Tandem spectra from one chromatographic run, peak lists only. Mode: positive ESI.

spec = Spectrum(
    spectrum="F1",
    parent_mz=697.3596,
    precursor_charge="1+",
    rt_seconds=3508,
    peakList=[(323.2970,1000),(680.2418,936),(340.0142,205),(305.2637,158),(678.6735,85),(573.5729,62),(641.5695,48),(311.3167,48),(599.5293,28)]
)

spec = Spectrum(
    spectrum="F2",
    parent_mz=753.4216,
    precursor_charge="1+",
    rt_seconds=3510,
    peakList=[(379.3718,1000),(736.2957,454),(361.3762,357),(340.0123,172),(392.3042,72),(393.3149,58),(612.6033,21)]
)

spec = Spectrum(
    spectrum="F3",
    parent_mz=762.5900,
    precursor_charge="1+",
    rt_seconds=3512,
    peakList=[(184.0157,1000),(577.5572,264),(184.9952,228),(185.9861,89),(621.5972,47)]
)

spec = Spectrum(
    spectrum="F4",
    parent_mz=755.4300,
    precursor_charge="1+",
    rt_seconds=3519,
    peakList=[(379.3880,1000),(738.4554,666),(381.4583,531),(737.8427,500),(696.4820,438),(380.4086,436),(614.6824,414),(392.3063,307),(363.3444,256),(393.3572,242)]
)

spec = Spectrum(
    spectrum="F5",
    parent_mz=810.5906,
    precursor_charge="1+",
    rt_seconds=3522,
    peakList=[(630.6510,1000),(648.6270,429),(184.0110,369),(751.5706,364),(448.3448,140),(669.6506,116),(625.5349,100),(632.6724,94),(420.3055,73),(792.6747,70)]
)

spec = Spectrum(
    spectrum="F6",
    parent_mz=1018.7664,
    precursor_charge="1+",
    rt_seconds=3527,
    peakList=[(1001.6489,1000),(1000.8047,642),(1010.2992,201),(882.6647,166),(983.5427,141),(924.1435,127),(984.6415,118),(745.2579,117),(933.7076,115),(401.1546,112)]
)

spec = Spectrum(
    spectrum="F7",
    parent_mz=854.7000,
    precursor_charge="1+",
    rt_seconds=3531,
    peakList=[(713.7072,1000),(184.0558,459),(712.6829,120),(795.6563,96),(794.6396,74),(711.6843,55),(655.6806,37),(714.6653,26),(796.6924,24),(185.0219,22)]
)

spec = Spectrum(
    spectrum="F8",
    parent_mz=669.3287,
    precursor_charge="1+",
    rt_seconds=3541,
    peakList=[(650.6925,1000),(651.6705,829),(652.3362,185),(295.2193,148),(339.9473,41),(311.2599,21)]
)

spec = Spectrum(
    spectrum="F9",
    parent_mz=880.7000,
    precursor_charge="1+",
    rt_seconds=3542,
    peakList=[(184.0184,1000),(739.7117,407),(184.9587,95),(621.6136,90),(863.5753,89),(821.6415,76),(793.6400,66),(579.6312,65),(798.6334,46),(592.4794,39)]
)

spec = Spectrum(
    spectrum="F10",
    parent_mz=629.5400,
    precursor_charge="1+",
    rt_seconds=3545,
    peakList=[(341.2865,1000),(342.2958,421),(343.2938,257),(345.2386,247),(271.1890,108),(289.2106,66),(611.5446,55),(612.5350,50),(264.2528,46),(267.3297,44)]
)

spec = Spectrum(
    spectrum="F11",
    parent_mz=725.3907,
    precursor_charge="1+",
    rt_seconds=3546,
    peakList=[(351.3527,1000),(364.2656,514),(708.4211,470),(365.2650,408),(707.7134,262),(666.5404,252),(333.3429,234),(339.9885,181),(362.2667,127),(361.2688,114)]
)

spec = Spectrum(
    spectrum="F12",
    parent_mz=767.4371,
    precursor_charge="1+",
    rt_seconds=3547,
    peakList=[(393.3777,1000),(626.5614,416),(375.3676,347),(750.4532,330),(184.0050,292),(339.9985,137),(707.5191,120),(749.7273,107),(708.5254,85),(625.5324,52)]
)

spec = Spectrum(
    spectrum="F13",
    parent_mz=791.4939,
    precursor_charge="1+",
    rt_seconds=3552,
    peakList=[(435.4546,1000),(606.6138,632),(417.4420,475),(774.4885,222),(184.0310,191),(321.9476,166),(650.5733,71),(605.6249,70),(185.0504,45),(773.5635,35)]
)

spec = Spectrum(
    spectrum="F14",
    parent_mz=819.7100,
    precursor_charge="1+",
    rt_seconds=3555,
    peakList=[(184.0107,1000),(185.0143,247),(801.7813,127),(186.0829,74),(800.7671,55),(802.6461,45),(634.6400,29),(463.2387,28),(760.5994,26)]
)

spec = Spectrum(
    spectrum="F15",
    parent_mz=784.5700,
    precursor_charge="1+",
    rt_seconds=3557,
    peakList=[(184.0204,1000),(725.5443,358),(724.5091,158),(392.2996,107),(643.6265,94),(390.2420,75),(446.3683,70),(766.6776,69),(601.6217,52),(393.3398,50)]
)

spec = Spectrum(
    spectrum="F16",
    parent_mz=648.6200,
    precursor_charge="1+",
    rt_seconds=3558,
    peakList=[(264.2664,1000),(252.2664,289),(282.2768,162),(630.6125,34)]
)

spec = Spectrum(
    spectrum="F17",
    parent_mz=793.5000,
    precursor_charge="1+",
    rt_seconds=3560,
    peakList=[(652.6366,1000),(184.0119,751),(437.4903,710),(435.4092,679),(436.4428,435),(776.3317,432),(417.4119,356),(419.4265,297),(418.4308,202),(733.5876,158)]
)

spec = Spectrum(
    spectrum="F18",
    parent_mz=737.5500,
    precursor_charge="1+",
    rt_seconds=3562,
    peakList=[(184.0717,1000),(185.0752,338),(186.0761,251),(155.0089,79),(146.9806,66),(95.0855,34),(124.9977,32),(414.5078,30),(415.7769,29),(258.7566,28)]
)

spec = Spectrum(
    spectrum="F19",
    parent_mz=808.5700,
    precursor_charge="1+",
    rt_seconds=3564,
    peakList=[(184.0524,1000),(749.5934,846),(628.6835,591),(448.3932,252),(765.6400,180),(646.7105,178),(667.6349,167),(625.6128,160),(420.3500,149),(264.2834,136)]
)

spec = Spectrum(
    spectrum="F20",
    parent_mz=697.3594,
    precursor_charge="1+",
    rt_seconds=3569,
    peakList=[(323.3011,1000),(680.3640,805),(679.6880,324),(678.7308,257),(340.0171,217),(305.2683,158),(573.4922,64),(599.5731,46),(311.3158,44),(641.5295,35)]
)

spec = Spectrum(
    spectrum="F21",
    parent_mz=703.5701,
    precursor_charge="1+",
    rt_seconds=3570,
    peakList=[(184.0233,1000),(685.6251,212),(365.2829,141),(364.2738,133),(339.2842,35),(340.2905,35),(184.9131,34)]
)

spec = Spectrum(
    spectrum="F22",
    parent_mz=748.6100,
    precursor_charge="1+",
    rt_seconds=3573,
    peakList=[(183.9908,1000),(364.2180,720),(385.2232,271),(607.5750,212),(730.5818,131),(185.0027,65),(390.2529,57),(563.5479,43),(705.5449,28),(748.6096,27)]
)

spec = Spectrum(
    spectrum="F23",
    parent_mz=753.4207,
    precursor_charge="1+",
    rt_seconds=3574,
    peakList=[(379.3591,1000),(736.2391,466),(361.3510,383),(392.2928,250),(393.2966,194),(340.0060,161),(362.2628,59),(612.6770,46),(734.8705,44),(364.2601,36)]
)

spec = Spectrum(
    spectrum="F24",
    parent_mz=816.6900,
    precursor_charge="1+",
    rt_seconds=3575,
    peakList=[(184.0045,1000),(675.6404,193),(798.7327,161),(184.9646,106),(797.7163,102),(757.5850,23)]
)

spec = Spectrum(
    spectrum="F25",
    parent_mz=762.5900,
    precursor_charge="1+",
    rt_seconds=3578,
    peakList=[(184.0219,1000),(185.0196,219),(577.5491,115),(186.0145,77)]
)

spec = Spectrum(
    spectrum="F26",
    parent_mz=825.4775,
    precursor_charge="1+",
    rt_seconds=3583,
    peakList=[(808.4260,1000),(451.4590,813),(550.5031,151),(549.5039,138),(765.6040,62),(766.6233,43),(551.4822,40),(183.9998,38),(807.1608,36),(579.4792,34)]
)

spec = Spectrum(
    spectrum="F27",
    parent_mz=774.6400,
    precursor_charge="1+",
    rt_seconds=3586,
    peakList=[(184.0197,1000),(633.6153,170),(390.2794,100),(731.5374,64),(385.3552,32),(185.0298,28),(756.5758,27)]
)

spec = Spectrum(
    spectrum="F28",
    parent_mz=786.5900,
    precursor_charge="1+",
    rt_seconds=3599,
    peakList=[(184.0203,1000),(392.2648,961),(448.3610,364),(395.3446,326),(768.6793,211),(420.3170,118),(339.2990,65),(474.3788,63),(364.2553,54),(392.9487,43)]
)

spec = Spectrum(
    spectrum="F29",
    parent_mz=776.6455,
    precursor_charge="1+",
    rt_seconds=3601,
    peakList=[(184.0287,1000),(392.3020,446),(591.5701,189),(385.2599,176),(390.2665,104),(758.6051,102),(635.6057,78),(577.5435,75),(184.9520,65),(387.2913,50)]
)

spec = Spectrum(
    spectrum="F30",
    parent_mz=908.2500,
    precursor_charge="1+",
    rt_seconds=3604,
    peakList=[(429.0800,1000),(431.0831,997),(430.0786,581),(355.0560,542),(357.0541,378),(356.0551,298),(341.0896,290),(891.2114,238),(342.9827,157),(280.9902,132)]
)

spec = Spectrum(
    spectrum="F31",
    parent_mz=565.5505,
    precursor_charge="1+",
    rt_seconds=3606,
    peakList=[(309.2694,1000),(253.1897,405),(565.5517,404),(297.2502,394),(291.3403,366),(169.1902,289),(183.1484,257),(155.1516,208),(197.2016,194),(239.1613,171)]
)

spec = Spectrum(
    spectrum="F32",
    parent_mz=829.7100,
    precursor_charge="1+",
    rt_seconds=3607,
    peakList=[(184.0171,1000),(688.6437,300),(811.7273,212),(829.7011,90),(771.5862,71),(184.9765,48),(630.5939,42),(667.7093,39),(770.5795,28),(812.4810,27)]
)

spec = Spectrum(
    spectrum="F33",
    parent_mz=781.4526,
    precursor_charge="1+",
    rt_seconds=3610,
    peakList=[(407.3974,1000),(389.3994,371),(764.3752,298),(339.9660,127),(656.7227,80),(657.6818,59)]
)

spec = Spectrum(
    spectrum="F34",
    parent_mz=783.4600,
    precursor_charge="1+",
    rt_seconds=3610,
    peakList=[(184.0718,1000),(146.9803,197),(185.0754,103),(600.4990,84),(599.4971,72),(578.5172,57),(577.5115,34)]
)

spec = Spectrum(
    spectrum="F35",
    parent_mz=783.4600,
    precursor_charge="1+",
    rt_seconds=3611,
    peakList=[(723.5471,1000),(724.5527,574),(407.3991,410),(184.0266,394),(409.4197,351),(766.3002,283),(408.4374,246),(599.5391,172),(389.4310,143),(391.4070,142)]
)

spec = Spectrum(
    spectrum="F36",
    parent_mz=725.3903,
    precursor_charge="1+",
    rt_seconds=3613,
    peakList=[(364.2177,1000),(365.2437,816),(351.3223,707),(666.5198,592),(707.4739,423),(708.3685,386),(362.2510,307),(361.2299,267),(333.2942,184),(340.0154,118)]
)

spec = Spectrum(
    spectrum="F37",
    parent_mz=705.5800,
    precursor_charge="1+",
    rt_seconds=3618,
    peakList=[(184.0164,1000),(579.3790,158),(687.7083,109),(184.9928,42)]
)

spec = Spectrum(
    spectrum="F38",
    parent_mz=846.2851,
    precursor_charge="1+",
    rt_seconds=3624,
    peakList=[(184.0718,1000),(221.0824,929),(225.0410,721),(239.0928,518),(149.0436,488),(299.0593,418),(295.1005,276),(281.0489,263),(185.0753,147),(167.0540,143)]
)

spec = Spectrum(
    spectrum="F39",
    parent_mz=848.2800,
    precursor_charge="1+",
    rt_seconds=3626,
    peakList=[(221.0824,1000),(225.0411,948),(184.0719,776),(149.0435,685),(239.0927,444),(299.0592,331),(222.0830,236),(167.0542,226),(227.0368,225),(226.0414,222)]
)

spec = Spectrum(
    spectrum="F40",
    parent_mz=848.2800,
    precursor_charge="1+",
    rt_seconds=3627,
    peakList=[(221.0209,1000),(369.0868,832),(295.0621,807),(371.0926,655),(831.1127,564),(370.0958,501),(297.0480,427),(296.0475,361),(281.0337,349),(206.9657,348)]
)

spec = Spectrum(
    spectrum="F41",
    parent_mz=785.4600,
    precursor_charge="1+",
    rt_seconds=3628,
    peakList=[(184.0371,1000),(409.4371,403),(725.5708,388),(408.4508,257),(768.4894,222),(391.4028,163),(726.5589,130),(390.4054,123),(185.0181,112),(767.7571,96)]
)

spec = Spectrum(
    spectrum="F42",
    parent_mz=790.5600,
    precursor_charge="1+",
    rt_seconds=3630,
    peakList=[(605.5843,1000),(184.0075,280),(649.6025,140),(185.0049,39),(731.5769,36),(747.5414,25)]
)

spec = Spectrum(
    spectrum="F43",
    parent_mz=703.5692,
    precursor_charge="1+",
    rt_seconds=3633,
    peakList=[(184.0134,1000),(685.5696,195),(365.2286,115),(364.2196,111),(340.2557,32),(339.3457,28)]
)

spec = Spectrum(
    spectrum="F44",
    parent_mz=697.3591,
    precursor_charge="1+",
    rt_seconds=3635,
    peakList=[(323.2788,1000),(680.4458,889),(679.6870,498),(678.7561,295),(339.9638,231),(305.2609,226),(573.5770,151),(311.3236,124),(599.6057,85),(641.4495,29)]
)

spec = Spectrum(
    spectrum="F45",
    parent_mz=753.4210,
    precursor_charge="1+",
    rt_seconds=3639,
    peakList=[(379.3845,1000),(361.3639,419),(392.3162,390),(736.4898,323),(393.3228,287),(735.8073,220),(340.0297,188),(362.2700,92),(612.6896,58),(734.6673,54)]
)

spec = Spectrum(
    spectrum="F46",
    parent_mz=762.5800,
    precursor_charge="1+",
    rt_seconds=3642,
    peakList=[(184.0078,1000),(577.5475,358),(185.0158,213),(621.6200,165),(185.9781,80),(378.2776,33)]
)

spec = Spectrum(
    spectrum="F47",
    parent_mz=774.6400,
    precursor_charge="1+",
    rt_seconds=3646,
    peakList=[(184.0208,1000),(633.6091,187),(390.2493,150),(731.5300,137),(385.2459,57),(774.6328,55),(756.6121,39),(589.5646,27),(184.9923,24)]
)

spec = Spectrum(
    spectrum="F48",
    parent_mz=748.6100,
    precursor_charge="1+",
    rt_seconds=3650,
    peakList=[(184.0060,1000),(364.2357,753),(385.2501,314),(607.5873,216),(730.5269,148),(184.9689,81),(390.2510,60),(563.6263,40),(705.5516,35),(185.9775,34)]
)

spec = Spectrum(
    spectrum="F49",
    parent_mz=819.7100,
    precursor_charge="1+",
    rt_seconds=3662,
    peakList=[(184.0291,1000),(634.6238,209),(185.0081,208),(801.8066,177),(819.7089,110),(802.5456,109),(673.7589,102),(463.2681,94),(695.7069,94),(186.0690,69)]
)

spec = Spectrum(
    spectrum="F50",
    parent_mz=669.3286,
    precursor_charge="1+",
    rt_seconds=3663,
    peakList=[(650.7021,1000),(651.6970,830),(652.3281,200),(295.2692,135),(339.9997,40),(463.5049,26),(653.0044,22),(277.3119,21)]
)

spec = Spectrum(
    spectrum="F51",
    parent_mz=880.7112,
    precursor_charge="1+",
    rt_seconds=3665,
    peakList=[(184.0719,1000),(880.7134,551)]
)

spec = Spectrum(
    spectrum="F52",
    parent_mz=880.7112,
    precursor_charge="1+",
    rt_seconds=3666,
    peakList=[(739.6881,1000),(183.9924,366),(821.6730,125),(579.6525,28),(820.6917,24),(621.5980,23)]
)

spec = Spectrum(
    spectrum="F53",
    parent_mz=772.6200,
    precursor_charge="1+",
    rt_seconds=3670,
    peakList=[(184.0039,1000),(631.5745,170),(729.5289,102),(754.5605,36),(504.3587,34),(755.5799,30),(713.5540,24)]
)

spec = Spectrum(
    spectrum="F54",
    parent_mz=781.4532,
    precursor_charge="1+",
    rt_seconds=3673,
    peakList=[(407.4083,1000),(389.3813,420),(764.4316,250),(339.9841,114),(763.7413,56),(656.6597,41),(406.7765,39),(721.4869,36),(640.5789,34),(722.5154,32)]
)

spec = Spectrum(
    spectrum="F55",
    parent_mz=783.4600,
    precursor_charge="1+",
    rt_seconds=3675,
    peakList=[(184.0717,1000),(185.0753,115),(146.9805,105),(124.9992,38)]
)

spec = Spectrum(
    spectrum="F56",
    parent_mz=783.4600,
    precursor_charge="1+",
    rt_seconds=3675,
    peakList=[(723.5293,1000),(724.5366,930),(184.0269,527),(407.4175,239),(409.4183,200),(600.4963,178),(766.5046,148),(599.5398,142),(408.4172,133),(765.8610,80)]
)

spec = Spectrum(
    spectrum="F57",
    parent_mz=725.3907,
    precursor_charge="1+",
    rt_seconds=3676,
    peakList=[(364.2288,1000),(365.2225,845),(351.3020,738),(666.4909,611),(707.6610,450),(708.3907,377),(362.2235,285),(361.2122,266),(333.2829,184),(339.9570,140)]
)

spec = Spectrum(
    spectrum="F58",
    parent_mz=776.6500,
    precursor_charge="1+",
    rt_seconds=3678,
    peakList=[(184.0282,1000),(392.2995,769),(591.5850,365),(385.2872,286),(390.2773,222),(758.6286,151),(577.5873,117),(635.6957,109),(387.2984,86),(184.9771,68)]
)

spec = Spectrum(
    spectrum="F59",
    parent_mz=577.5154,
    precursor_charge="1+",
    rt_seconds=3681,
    peakList=[(577.5197,1000),(265.2002,328),(239.1691,187),(321.2336,107),(247.1961,76),(503.5613,63),(237.1578,47),(559.5093,33),(135.0421,27),(569.0294,25)]
)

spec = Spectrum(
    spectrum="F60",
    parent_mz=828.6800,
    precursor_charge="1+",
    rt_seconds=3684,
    peakList=[(184.0098,1000),(687.6713,771),(629.5787,346),(810.8367,99),(769.6037,86),(666.7077,86),(643.6617,62),(599.5803,42),(811.7131,32),(576.4377,29)]
)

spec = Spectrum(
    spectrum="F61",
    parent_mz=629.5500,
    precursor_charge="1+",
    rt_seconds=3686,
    peakList=[(341.2960,1000),(342.2846,428),(345.2570,271),(343.2855,211),(271.1975,100),(289.1964,77),(611.5209,47),(267.2266,47),(555.4877,35),(327.2365,33)]
)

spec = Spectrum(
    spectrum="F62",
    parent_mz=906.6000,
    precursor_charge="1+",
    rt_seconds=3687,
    peakList=[(184.0254,1000),(765.8020,391),(646.5509,245),(847.5602,199),(821.6782,160),(429.0806,150),(770.8034,120),(723.7516,103),(564.6451,97),(888.7640,92)]
)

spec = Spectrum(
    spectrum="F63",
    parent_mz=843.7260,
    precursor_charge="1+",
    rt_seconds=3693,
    peakList=[(183.9981,1000),(681.7303,780),(825.7163,344),(505.2386,144),(680.7127,117),(459.3460,79),(784.6288,43),(719.7142,40),(184.8587,36),(785.5948,36)]
)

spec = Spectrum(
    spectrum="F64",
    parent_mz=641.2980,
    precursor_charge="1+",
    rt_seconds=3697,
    peakList=[(624.1123,1000),(283.2118,864),(267.1992,486),(622.6866,190),(339.9367,186),(311.2362,174),(284.2326,158),(355.3710,106),(255.1862,103),(585.4610,52)]
)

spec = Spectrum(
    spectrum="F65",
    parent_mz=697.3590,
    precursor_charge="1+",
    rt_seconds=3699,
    peakList=[(679.7346,1000),(678.7278,818),(323.2767,780),(680.3599,737),(339.9689,173),(305.2807,155),(641.5006,95),(573.5988,61),(311.2618,49),(599.5634,33)]
)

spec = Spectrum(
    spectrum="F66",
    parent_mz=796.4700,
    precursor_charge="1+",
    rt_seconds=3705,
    peakList=[(183.9959,1000),(737.5537,587),(655.6099,487),(422.4875,318),(523.4663,148),(736.5645,118),(779.5649,114),(421.4238,113),(778.7009,106),(551.6030,91)]
)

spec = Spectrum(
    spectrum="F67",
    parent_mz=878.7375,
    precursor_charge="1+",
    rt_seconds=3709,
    peakList=[(603.5613,1000),(579.4828,669),(861.6648,169),(819.6882,67),(580.1752,23),(878.7440,23)]
)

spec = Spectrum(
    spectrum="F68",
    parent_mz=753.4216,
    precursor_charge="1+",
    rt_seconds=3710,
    peakList=[(379.3515,1000),(361.3473,417),(392.3027,380),(736.4326,370),(393.2953,319),(735.7175,208),(340.0017,165),(362.2682,93),(612.6631,77),(364.3528,61)]
)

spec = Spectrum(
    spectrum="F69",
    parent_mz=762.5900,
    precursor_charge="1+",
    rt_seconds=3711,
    peakList=[(183.9961,1000),(577.5298,264),(185.0035,224),(621.6337,185),(186.0070,88),(762.5981,45),(378.2545,26)]
)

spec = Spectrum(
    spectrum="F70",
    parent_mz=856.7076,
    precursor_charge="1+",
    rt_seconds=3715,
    peakList=[(184.0073,1000),(715.6987,184),(601.4443,141),(575.4658,88),(599.5182,73),(839.6096,58),(281.1110,54),(580.5532,51),(838.8919,48),(581.5524,44)]
)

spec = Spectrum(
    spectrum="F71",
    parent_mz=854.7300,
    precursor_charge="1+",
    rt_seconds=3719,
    peakList=[(837.5120,1000),(579.5670,781),(480.5187,555),(578.5806,508),(581.5187,278),(580.5063,261),(577.5859,157),(479.5339,152),(555.4972,143),(554.4843,133)]
)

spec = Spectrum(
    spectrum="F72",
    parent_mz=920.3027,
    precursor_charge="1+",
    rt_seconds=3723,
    peakList=[(369.1180,1000),(295.0747,775),(221.0624,685),(281.0513,347),(903.2688,338),(206.9889,280),(784.6501,222),(861.7784,200),(443.1332,164),(737.7596,61)]
)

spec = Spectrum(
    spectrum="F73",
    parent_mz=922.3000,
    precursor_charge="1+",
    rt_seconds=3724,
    peakList=[(295.0435,1000),(221.0296,828),(369.0930,816),(371.0815,625),(905.4051,532),(370.0776,422),(297.0601,406),(207.0394,404),(296.0547,349),(281.0788,315)]
)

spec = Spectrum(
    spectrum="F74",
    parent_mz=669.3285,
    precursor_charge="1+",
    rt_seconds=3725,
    peakList=[(650.7171,1000),(652.3057,939),(651.6940,938),(295.2249,767),(339.9752,257),(544.5322,142),(545.5710,101),(277.2255,88),(311.2689,69),(283.1875,63)]
)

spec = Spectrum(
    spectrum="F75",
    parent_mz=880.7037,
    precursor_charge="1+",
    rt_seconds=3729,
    peakList=[(184.0094,1000),(605.5840,510),(604.5734,355),(739.7910,255),(581.4957,254),(580.4709,211),(579.4952,178),(863.5331,167),(821.7492,142),(603.5814,82)]
)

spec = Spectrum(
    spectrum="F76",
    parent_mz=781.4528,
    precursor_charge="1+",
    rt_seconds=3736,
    peakList=[(407.3796,1000),(389.3961,485),(764.4686,295),(339.9695,148),(721.4863,95),(656.6696,88),(722.5481,81),(763.7995,75),(640.6791,70),(184.0337,68)]
)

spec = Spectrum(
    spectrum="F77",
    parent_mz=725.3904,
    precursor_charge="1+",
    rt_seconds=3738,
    peakList=[(364.2509,1000),(365.2624,763),(351.3361,677),(666.5312,603),(707.7743,424),(362.2898,289),(708.4411,282),(361.2649,228),(333.3546,153),(339.9479,128)]
)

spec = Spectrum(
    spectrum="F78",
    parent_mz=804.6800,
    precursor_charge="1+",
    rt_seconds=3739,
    peakList=[(184.0124,1000),(605.5674,640),(663.6910,174),(745.4952,127),(619.6407,78),(533.4730,74),(420.3057,47),(184.9952,46),(547.4876,35),(786.7004,33)]
)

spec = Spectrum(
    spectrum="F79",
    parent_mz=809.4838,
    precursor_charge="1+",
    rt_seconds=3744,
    peakList=[(435.4230,1000),(417.4204,449),(792.3414,188),(749.5269,157),(184.0054,153),(339.9613,116),(750.5429,90),(625.6447,24)]
)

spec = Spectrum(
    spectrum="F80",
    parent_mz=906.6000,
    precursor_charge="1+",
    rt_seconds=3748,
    peakList=[(183.9658,1000),(847.7041,168),(646.5826,157),(770.6365,116),(889.6709,114),(765.7399,101),(429.1411,101),(821.4796,97),(620.6296,95),(594.4395,76)]
)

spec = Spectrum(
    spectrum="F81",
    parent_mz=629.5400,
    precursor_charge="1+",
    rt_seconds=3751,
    peakList=[(341.2703,1000),(342.2770,405),(343.2916,237),(345.2515,228),(271.2036,81),(289.1867,70),(267.1583,47),(555.5170,39),(163.0788,37),(611.5518,31)]
)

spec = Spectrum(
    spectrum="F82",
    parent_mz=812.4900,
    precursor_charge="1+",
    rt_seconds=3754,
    peakList=[(627.5726,1000),(436.4449,479),(418.4576,244),(184.0192,222),(437.4114,151),(435.4473,148),(795.5302,143),(752.6586,132),(753.6128,85),(794.8154,73)]
)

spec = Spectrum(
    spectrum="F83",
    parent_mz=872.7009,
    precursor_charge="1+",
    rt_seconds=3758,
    peakList=[(183.9976,1000),(687.7334,158),(854.8141,85),(608.4973,65),(813.6250,61),(771.5596,50),(785.5307,45),(731.6147,43),(575.5244,40),(611.5806,38)]
)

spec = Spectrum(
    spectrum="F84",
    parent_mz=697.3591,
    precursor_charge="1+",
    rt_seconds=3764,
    peakList=[(680.0276,1000),(323.2919,584),(678.7414,382),(339.9774,109),(305.3237,106),(311.3112,54),(573.5995,46),(599.5768,42)]
)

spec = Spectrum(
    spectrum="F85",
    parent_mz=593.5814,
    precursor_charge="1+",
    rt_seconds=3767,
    peakList=[(585.0887,1000),(281.2203,530),(337.3415,482),(309.3604,431),(319.3153,309),(297.3175,214),(577.2276,183),(575.5478,174),(211.2063,169),(327.3631,159)]
)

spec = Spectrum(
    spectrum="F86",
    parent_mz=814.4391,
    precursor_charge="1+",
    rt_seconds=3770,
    peakList=[(629.5906,1000),(184.0088,916),(476.4129,580),(392.2802,353),(796.7094,289),(423.3615,175),(420.3157,132),(755.5560,121),(795.7164,115),(797.7590,107)]
)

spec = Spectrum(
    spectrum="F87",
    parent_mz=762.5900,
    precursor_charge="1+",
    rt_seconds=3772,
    peakList=[(184.0299,1000),(577.5692,297),(185.0193,230),(621.6372,92),(186.0213,91),(378.2924,29)]
)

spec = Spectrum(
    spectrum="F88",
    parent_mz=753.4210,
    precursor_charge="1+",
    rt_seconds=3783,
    peakList=[(392.2758,1000),(393.2793,873),(379.3549,828),(361.3080,467),(735.7299,411),(736.4760,320),(362.2462,260),(339.9760,166),(364.2414,163),(612.6143,162)]
)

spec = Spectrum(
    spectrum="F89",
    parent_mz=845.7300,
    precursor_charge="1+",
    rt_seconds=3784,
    peakList=[(184.0064,1000),(827.7249,237),(704.7203,153),(660.6545,108),(184.9806,86),(507.2417,54),(585.5060,41),(719.5266,39),(235.9589,39),(787.5699,29)]
)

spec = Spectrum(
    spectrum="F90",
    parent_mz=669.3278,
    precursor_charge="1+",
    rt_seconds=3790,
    peakList=[(652.0190,1000),(650.6969,679),(295.2413,528),(340.0167,136),(544.5215,88),(283.2258,57),(545.5339,57),(277.2794,50),(311.2467,47),(649.7858,24)]
)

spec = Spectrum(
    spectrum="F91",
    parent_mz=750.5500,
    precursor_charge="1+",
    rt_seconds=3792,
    peakList=[(364.2261,1000),(390.2681,780),(387.2772,461),(732.5842,322),(392.2907,280),(361.2468,207),(609.5517,202),(359.2979,84),(183.9918,68),(707.6266,61)]
)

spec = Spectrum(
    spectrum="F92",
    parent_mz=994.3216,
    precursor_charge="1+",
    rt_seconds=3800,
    peakList=[(369.0966,1000),(295.0480,724),(221.0757,567),(370.1278,432),(978.1584,335),(280.9771,309),(296.0727,274),(282.0909,238),(443.1688,179),(207.0439,141)]
)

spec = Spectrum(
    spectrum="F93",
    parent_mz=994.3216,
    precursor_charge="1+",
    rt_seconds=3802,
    peakList=[(369.1548,1000),(295.0497,873),(221.0780,544),(281.0005,298),(977.1874,228),(207.0596,201),(909.6448,119),(443.1495,116),(977.9258,88),(648.6412,80)]
)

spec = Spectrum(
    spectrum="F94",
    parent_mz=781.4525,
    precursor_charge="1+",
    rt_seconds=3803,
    peakList=[(407.4031,1000),(389.3853,399),(764.2859,353),(339.9442,122),(721.5140,101),(722.5420,84),(640.6668,68),(392.3305,65),(509.4988,51),(510.5612,46)]
)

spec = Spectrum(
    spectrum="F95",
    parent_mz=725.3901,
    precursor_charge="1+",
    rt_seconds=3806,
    peakList=[(364.2302,1000),(351.3270,885),(365.2538,861),(666.5215,854),(707.7590,461),(362.2386,322),(708.5287,292),(361.2396,245),(333.3120,178),(340.0135,150)]
)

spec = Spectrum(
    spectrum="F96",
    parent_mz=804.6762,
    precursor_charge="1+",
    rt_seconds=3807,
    peakList=[(184.0291,1000),(605.5911,513),(745.5423,143),(663.6427,63),(533.5402,57),(420.3157,51),(619.5912,51),(787.5338,44),(746.6048,42),(185.0145,41)]
)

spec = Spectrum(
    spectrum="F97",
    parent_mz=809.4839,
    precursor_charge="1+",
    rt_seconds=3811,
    peakList=[(435.4217,1000),(417.4365,424),(184.0063,299),(749.5220,297),(750.5530,204),(792.4825,185),(339.9918,111),(684.7974,66),(791.8475,54),(625.5557,42)]
)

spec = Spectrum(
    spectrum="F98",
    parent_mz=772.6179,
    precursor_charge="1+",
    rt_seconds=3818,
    peakList=[(184.0149,1000),(631.6049,239),(729.5181,122),(772.6188,65),(184.9675,33),(754.7403,33),(713.6155,25),(504.3539,24),(730.5752,21),(649.6318,20)]
)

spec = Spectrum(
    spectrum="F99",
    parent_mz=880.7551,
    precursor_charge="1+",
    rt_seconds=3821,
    peakList=[(184.0717,1000),(605.5454,106),(111.0431,34)]
)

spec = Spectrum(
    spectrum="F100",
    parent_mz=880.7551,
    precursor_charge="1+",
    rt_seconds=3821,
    peakList=[(605.5812,1000),(579.4959,443),(863.7222,174),(581.4936,123),(553.4698,93),(607.5898,37),(606.2818,35),(184.0005,27),(862.8491,25)]
)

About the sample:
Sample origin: Homo sapiens
Instrument: LTQ Orbitrap Velos
Preparation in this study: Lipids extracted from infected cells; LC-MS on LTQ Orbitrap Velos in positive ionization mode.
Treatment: icSARS-CoV delta ORF6 mutant infection
Strain: 2B4
Time: 24 h post-infection
Material: cells
Method: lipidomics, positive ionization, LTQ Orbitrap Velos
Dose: MOI 5
Data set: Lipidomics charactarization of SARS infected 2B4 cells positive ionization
